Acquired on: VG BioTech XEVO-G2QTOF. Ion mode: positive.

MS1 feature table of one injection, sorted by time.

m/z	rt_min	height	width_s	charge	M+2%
146.980	12.69	5.1e2	3	-	-
236.142	12.69	3.5e2	1	-	-
236.967	12.69	4.3e2	1	-	-
124.089	12.69	8.3e2	1	-	-
349.177	12.70	4.6e2	1	-	-
245.113	12.71	7.1e2	3	-	-
234.959	12.71	5.5e2	2	-	-
146.978	12.71	6.1e2	2	-	-
171.148	12.71	5.7e2	1	-	-
335.198	12.71	4.2e2	4	-	-
146.980	12.73	6.8e2	3	-	-
236.143	12.73	4.6e2	1	-	-
367.187	12.73	4.0e2	3	-	-
289.140	12.74	5.6e2	2	-	-
351.191	12.74	5.8e2	1	-	-
365.170	12.74	3.6e2	1	-	-
335.192	12.74	3.2e2	1	-	-
143.126	12.74	6.0e2	5	-	-
124.091	12.74	5.3e2	1	-	-
349.173	12.74	5.2e2	1	-	-
245.118	12.74	6.5e2	1	-	-
158.116	12.75	3.9e2	1	-	-
153.140	12.75	3.3e2	1	-	-
245.112	12.76	5.9e2	1	-	-
236.960	12.76	4.9e2	2	-	-
367.183	12.76	4.1e2	2	-	-
104.103	12.76	3.6e2	1	-	-
171.147	12.76	4.2e2	1	-	-
153.137	12.76	3.3e2	1	-	-
236.147	12.77	4.4e2	1	-	-
200.129	12.77	3.3e2	2	-	-
391.044	12.77	5.2e2	1	-	-
392.052	12.77	4.9e2	0	-	-
169.044	12.77	3.9e2	1	-	-
158.118	12.77	6.3e2	1	-	-
365.155	12.77	6.2e2	1	-	-
286.910	12.77	5.1e2	1	-	-
409.182	12.77	4.3e2	1	-	-
975.552	12.77	4.1e2	1	-	-
204.083	12.77	3.2e2	1	-	-
91.006	12.77	8.4e2	0	-	-
137.963	12.77	8.2e2	2	-	-
382.927	12.77	6.5e2	1	-	-
249.123	12.77	6.1e2	1	-	-
411.092	12.77	5.4e2	1	-	-
249.043	12.77	4.0e2	1	-	-
268.946	12.77	3.4e2	1	-	-
118.086	12.77	3.3e2	1	-	-
182.021	12.78	8.1e2	1	-	-
138.053	12.78	8.0e2	1	-	-
125.973	12.78	7.6e2	1	-	-
99.968	12.78	7.2e2	1	-	-
226.009	12.78	5.0e2	0	-	-
176.010	12.78	4.9e2	1	-	-
441.111	12.78	4.0e2	1	-	-
975.535	12.78	5.9e2	1	1	-
116.070	12.78	5.4e2	1	-	-
392.039	12.78	5.1e2	1	-	-
425.155	12.78	5.0e2	1	-	-
302.067	12.78	4.0e2	1	-	-
341.898	12.78	6.1e2	2	-	-
145.048	12.78	5.2e2	1	-	-
355.935	12.78	3.0e2	1	-	-
203.562	12.78	6.6e2	2	-	-
353.083	12.78	5.4e2	1	-	-
290.052	12.78	4.6e2	1	-	-
449.105	12.78	4.4e2	1	-	-
238.986	12.78	3.9e2	1	-	-
160.024	12.78	3.8e2	1	-	-
136.060	12.78	5.7e2	1	-	-
447.037	12.78	5.6e2	1	-	-
399.042	12.78	4.8e2	1	-	-
200.024	12.79	6.9e2	2	-	-
236.988	12.79	6.3e2	1	-	-
127.039	12.79	6.2e2	1	-	-
221.534	12.79	5.4e2	1	-	-
278.007	12.79	4.7e2	1	-	-
314.903	12.79	3.3e2	1	-	-
134.044	12.79	3.1e2	1	-	-
183.963	12.79	6.1e2	2	-	-
147.076	12.79	5.9e2	2	-	-
98.962	12.79	4.7e2	1	-	-
201.024	12.79	3.8e2	1	-	-
295.887	12.79	3.8e2	1	-	-
176.966	12.79	3.8e2	1	-	-
221.997	12.79	3.3e2	1	-	-
343.918	12.79	5.6e2	1	-	-
278.019	12.79	4.4e2	1	-	-
125.964	12.79	3.7e2	1	-	-
241.051	12.79	3.4e2	1	-	-
497.253	12.79	3.2e2	1	-	-
154.965	12.79	8.2e2	3	-	-
109.521	12.79	6.8e2	2	-	-
180.001	12.79	5.3e2	1	-	-
182.019	12.79	4.4e2	1	-	-
95.043	12.79	3.3e2	1	-	-
153.958	12.79	5.6e2	1	-	-
202.995	12.79	4.2e2	1	-	-
273.897	12.79	3.6e2	1	-	-
332.914	12.79	3.6e2	1	-	-
138.982	12.79	3.1e2	1	-	-
132.530	12.80	7.1e2	2	-	-
138.979	12.80	4.7e2	2	-	-
289.889	12.80	4.2e2	1	-	-
169.977	12.80	4.1e2	1	-	-
89.008	12.80	3.5e2	2	-	-
99.968	12.80	6.2e2	1	-	-
144.984	12.80	6.0e2	1	-	-
92.502	12.80	5.0e2	2	-	-
290.012	12.80	4.7e2	1	-	-
92.002	12.80	4.4e2	2	-	-
94.547	12.80	4.0e2	0	-	-
334.911	12.80	3.8e2	1	-	-
257.936	12.80	3.2e2	1	-	-
190.973	12.80	5.1e2	1	-	-
187.988	12.80	4.6e2	1	-	-
100.510	12.80	4.4e2	1	-	-
91.006	12.80	6.5e2	2	-	-
117.958	12.80	6.0e2	3	-	-
190.978	12.80	5.7e2	2	-	-
125.969	12.80	4.2e2	1	-	-
174.955	12.80	7.9e2	2	-	-
231.974	12.80	6.3e2	1	-	-
180.007	12.80	4.8e2	1	-	-
92.005	12.80	4.7e2	2	-	-
109.519	12.80	5.9e2	1	-	-
176.952	12.80	4.8e2	2	-	-
313.898	12.80	3.6e2	1	-	-
125.985	12.81	8.0e2	2	-	-
102.033	12.81	7.7e2	2	-	-
154.986	12.81	3.7e2	1	-	-
113.517	12.81	3.4e2	1	-	-
182.989	12.82	6.2e2	1	-	-
256.916	12.82	6.6e2	2	-	-
115.968	12.82	4.5e2	1	-	-
117.961	12.82	3.7e2	2	-	-
81.519	12.82	3.5e2	1	-	-
181.991	12.82	4.8e2	1	-	-
224.989	12.82	3.7e2	1	-	-
145.952	12.83	4.0e2	2	-	-
130.052	12.83	3.6e2	1	-	-
181.988	12.83	3.2e2	1	-	-
154.986	12.83	3.3e2	1	-	-
141.961	12.83	5.6e2	0	-	-
284.912	12.83	3.1e2	1	-	-
188.974	12.84	3.2e2	1	-	-
143.955	12.84	7.7e2	1	-	-
89.504	12.84	3.5e2	1	-	-
169.975	12.85	5.9e2	3	-	-
160.984	12.85	4.0e2	1	-	-
141.960	12.85	4.5e2	1	-	-
126.967	12.85	3.7e2	1	-	-
185.986	12.85	3.1e2	1	-	-
174.955	12.86	3.6e2	1	-	-
154.962	12.86	4.8e2	1	-	-
140.996	12.86	7.2e2	1	-	-
137.964	12.86	3.9e2	0	-	-
125.963	12.87	3.6e2	1	-	-
130.006	12.87	3.2e2	1	-	-
130.966	12.87	4.5e2	3	-	-
143.953	12.87	3.2e2	0	-	-
149.987	12.87	7.7e2	2	-	-
91.500	12.87	4.0e2	1	-	-
89.505	12.88	7.1e2	2	-	-
169.978	12.88	6.7e2	3	-	-
168.002	12.88	4.8e2	1	-	-
154.967	12.88	4.6e2	1	-	-
140.950	12.88	5.3e2	1	-	-
165.982	12.88	8.2e2	2	1	-
113.017	12.88	4.2e2	1	-	-
158.003	12.88	4.0e2	3	-	-
178.989	12.88	5.5e2	1	-	-
156.991	12.88	4.6e2	1	-	-
224.989	12.88	3.5e2	1	-	-
108.961	12.88	3.2e2	2	-	-
113.963	12.88	3.7e2	3	-	-
176.950	12.89	4.7e2	2	-	-
140.955	12.89	3.3e2	0	-	-
186.984	12.89	3.3e2	1	-	-
174.955	12.89	8.3e2	1	-	-
176.954	12.89	4.6e2	1	-	-
241.889	12.89	3.2e2	1	-	-
223.990	12.90	7.7e2	1	-	-
154.963	12.90	3.1e2	1	-	-
195.988	12.90	5.5e2	1	-	-
174.958	12.91	3.1e2	1	-	-
258.913	12.91	3.6e2	1	-	-
182.986	12.91	7.7e2	1	-	-
354.832	12.92	3.3e2	1	-	-
354.843	12.92	4.4e2	1	-	-
249.913	12.92	4.0e2	2	-	-
258.909	12.92	3.7e2	1	-	-
90.502	12.92	3.6e2	1	-	-
253.909	12.92	4.5e2	1	-	-
154.966	12.92	3.1e2	1	-	-
223.986	12.93	6.4e2	1	-	-
182.961	12.93	6.7e2	2	-	-
284.911	12.93	6.2e2	1	-	-
341.809	12.93	3.7e2	2	-	-
256.920	12.93	6.4e2	1	-	-
195.992	12.93	8.0e2	1	-	-
141.961	12.93	5.6e2	1	-	-
141.954	12.93	3.3e2	1	-	-
258.892	12.93	3.3e2	2	-	-
223.990	12.94	8.3e2	1	-	-
256.916	12.94	4.7e2	2	-	-
144.981	12.95	5.0e2	2	-	-
171.991	12.95	4.1e2	1	-	-
111.518	12.95	3.9e2	1	-	-
195.991	12.95	7.0e2	4	-	-
284.900	12.95	3.5e2	1	-	-
109.022	12.96	3.3e2	2	-	-
141.982	12.96	4.2e2	1	-	-
156.989	12.96	4.6e2	1	-	-
186.977	12.96	3.9e2	3	-	-
149.987	12.96	3.7e2	2	-	-
90.506	12.97	5.0e2	6	-	-
158.003	12.97	3.5e2	4	-	-
156.962	12.97	3.3e2	1	-	-
223.989	12.97	4.7e2	3	-	-
140.995	12.98	3.2e2	2	-	-
172.958	12.98	3.1e2	2	-	-
202.946	13.00	3.6e2	3	-	-
113.015	13.00	3.1e2	2	-	-
98.512	13.00	6.9e2	4	-	-
169.965	13.01	7.1e2	2	-	-
110.520	13.01	8.3e2	5	-	-
167.999	13.01	3.5e2	1	-	-
199.989	13.02	4.6e2	3	-	-
183.984	13.02	3.8e2	1	-	-
223.986	13.02	3.8e2	1	-	-
143.956	13.02	3.7e2	3	-	-
159.964	13.02	3.5e2	4	-	-
195.994	13.02	4.9e2	1	-	-
159.966	13.02	4.8e2	3	-	-
169.963	13.03	4.6e2	2	-	-
202.951	13.04	6.1e2	5	-	-
181.976	13.04	3.2e2	1	-	-
184.983	13.04	8.1e2	1	-	-
109.022	13.04	3.7e2	2	-	-
199.989	13.05	4.3e2	1	-	-
219.928	13.05	3.2e2	1	-	-
98.512	13.05	7.8e2	1	-	-
195.993	13.06	6.5e2	1	-	-
186.977	13.06	3.6e2	2	-	-
158.002	13.06	3.4e2	2	-	-
202.947	13.06	5.8e2	2	-	-
90.504	13.06	4.2e2	1	-	-
172.956	13.06	3.2e2	3	-	-
258.884	13.06	3.3e2	1	-	-
159.965	13.06	4.5e2	1	-	-
195.995	13.07	4.5e2	2	-	-
110.522	13.07	4.8e2	2	-	-
126.970	13.07	6.6e2	2	1	-
241.886	13.07	4.7e2	3	-	-
142.960	13.07	4.1e2	3	-	-
139.963	13.07	3.4e2	1	-	-
178.992	13.07	3.3e2	2	-	-
156.966	13.08	5.1e2	1	-	-
258.888	13.08	3.4e2	2	-	-
147.970	13.08	3.5e2	1	-	-
169.964	13.08	5.6e2	3	-	-
149.989	13.08	3.7e2	1	-	-
97.968	13.08	4.2e2	3	-	-
142.964	13.09	3.4e2	1	-	-
282.912	13.09	3.3e2	1	-	-
154.966	13.09	6.4e2	4	-	-
141.982	13.09	3.0e2	1	-	-
90.505	13.09	3.1e2	1	-	-
199.987	13.09	5.8e2	4	-	-
139.966	13.10	3.6e2	1	-	-
159.960	13.11	4.2e2	1	-	-
142.959	13.11	4.4e2	1	-	-
114.971	13.11	3.9e2	1	-	-
184.983	13.11	7.5e2	2	-	-
195.991	13.11	4.1e2	2	-	-
199.985	13.12	5.2e2	2	-	-
182.960	13.12	5.7e2	1	-	-
126.971	13.12	4.0e2	1	-	-
90.007	13.12	3.2e2	0	-	-
142.962	13.12	4.0e2	1	-	-
195.994	13.12	3.7e2	5	-	-
195.989	13.13	4.9e2	1	-	-
186.980	13.14	3.3e2	2	-	-
154.963	13.14	4.1e2	2	-	-
159.966	13.14	5.4e2	0	-	-
126.970	13.14	6.3e2	1	-	-
143.955	13.14	4.8e2	1	-	-
156.966	13.14	4.6e2	2	-	-
180.991	13.15	3.4e2	2	-	-
184.985	13.15	8.5e2	4	1	-
159.965	13.15	4.8e2	1	-	-
97.971	13.15	4.2e2	0	-	-
139.960	13.16	3.4e2	1	-	-
202.951	13.16	6.6e2	5	-	-
128.972	13.16	3.2e2	1	-	-
169.965	13.16	4.5e2	1	-	-
159.962	13.17	4.2e2	1	-	-
111.984	13.17	4.3e2	1	-	-
169.984	13.17	4.3e2	1	-	-
96.962	13.17	4.1e2	2	-	-
128.970	13.17	3.1e2	3	-	-
202.946	13.18	5.7e2	0	-	-
154.985	13.18	5.3e2	1	-	-
143.961	13.18	4.4e2	1	-	-
142.961	13.18	3.5e2	1	-	-
154.964	13.18	3.3e2	1	-	-
110.520	13.18	3.9e2	0	-	-
258.892	13.18	3.2e2	1	-	-
142.956	13.19	3.3e2	2	-	-
156.967	13.19	5.1e2	1	-	-
159.958	13.19	3.4e2	1	-	-
142.960	13.20	3.7e2	1	-	-
154.967	13.20	5.0e2	3	-	-
241.884	13.20	3.5e2	0	-	-
184.990	13.20	3.3e2	1	-	-
159.966	13.20	6.1e2	3	-	-
139.964	13.21	5.0e2	4	-	-
258.885	13.21	3.6e2	1	-	-
139.960	13.21	3.6e2	1	-	-
199.987	13.21	4.9e2	2	-	-
143.959	13.21	4.3e2	2	-	-
184.985	13.21	5.7e2	1	-	-
182.962	13.21	5.3e2	2	-	-
241.888	13.21	3.6e2	2	-	-
142.958	13.22	3.7e2	2	-	-
159.960	13.22	3.3e2	1	-	-
184.983	13.23	6.9e2	1	-	-
159.966	13.23	8.4e2	1	-	-
154.966	13.23	4.0e2	2	-	-
89.508	13.24	5.8e2	1	-	-
142.960	13.24	4.4e2	1	-	-
159.964	13.24	4.8e2	1	-	-
258.882	13.24	3.2e2	1	-	-
182.956	13.25	3.5e2	1	-	-
186.980	13.25	3.4e2	1	-	-
142.957	13.25	3.4e2	1	-	-
169.977	13.25	6.5e2	2	-	-
159.968	13.25	4.9e2	1	-	-
156.966	13.26	4.1e2	4	-	-
171.988	13.26	5.4e2	1	-	-
143.959	13.27	4.3e2	3	-	-
143.955	13.27	3.2e2	2	-	-
199.989	13.27	4.2e2	3	-	-
202.952	13.27	3.2e2	1	-	-
156.963	13.28	3.8e2	2	-	-
126.971	13.28	3.6e2	0	-	-
145.927	13.28	3.4e2	2	-	-
135.946	13.29	3.3e2	2	-	-
241.886	13.29	3.5e2	1	-	-
184.985	13.29	6.6e2	10	-	-
89.506	13.29	4.3e2	3	-	-
142.962	13.29	4.6e2	2	-	-
135.945	13.30	3.5e2	1	-	-
163.939	13.30	3.7e2	1	-	-
96.960	13.30	5.3e2	2	-	-
143.955	13.30	4.2e2	1	-	-
154.963	13.30	3.8e2	3	-	-
97.968	13.31	6.2e2	4	-	-
154.992	13.31	4.6e2	1	-	-
159.963	13.31	5.0e2	2	-	-
202.952	13.32	3.3e2	4	-	-
154.989	13.32	4.0e2	2	-	-
171.998	13.32	3.1e2	1	-	-
258.885	13.32	3.7e2	1	-	-
89.507	13.33	3.6e2	1	-	-
156.966	13.33	4.3e2	2	-	-
169.974	13.34	5.3e2	2	-	-
171.996	13.35	4.6e2	1	-	-
89.504	13.35	4.1e2	1	-	-
139.963	13.35	4.3e2	3	-	-
117.934	13.36	3.2e2	1	-	-
143.958	13.36	6.1e2	4	-	-
154.988	13.37	3.7e2	3	-	-
169.966	13.37	3.2e2	1	-	-
145.927	13.37	3.1e2	3	-	-
199.986	13.37	4.2e2	1	-	-
171.993	13.37	4.8e2	2	-	-
202.948	13.37	3.4e2	1	-	-
139.966	13.37	4.7e2	1	-	-
171.988	13.38	4.8e2	2	1	-
142.960	13.38	5.9e2	2	-	-
117.936	13.39	3.6e2	4	-	-
143.953	13.39	3.1e2	1	-	-
89.505	13.39	3.2e2	1	-	-
182.960	13.40	3.1e2	2	-	-
143.960	13.41	7.2e2	1	-	-
154.987	13.41	4.6e2	1	-	-
145.927	13.42	3.9e2	1	-	-
154.965	13.42	3.3e2	1	-	-
159.966	13.42	7.6e2	5	1	-
169.976	13.42	4.0e2	4	-	-
145.930	13.43	3.9e2	2	-	-
154.968	13.45	3.6e2	3	-	-
156.965	13.45	4.6e2	2	-	-
182.961	13.45	3.2e2	1	-	-
142.958	13.46	5.7e2	3	-	-
107.950	13.46	3.6e2	3	-	-
169.972	13.46	3.4e2	1	-	-
117.933	13.47	4.3e2	2	-	-
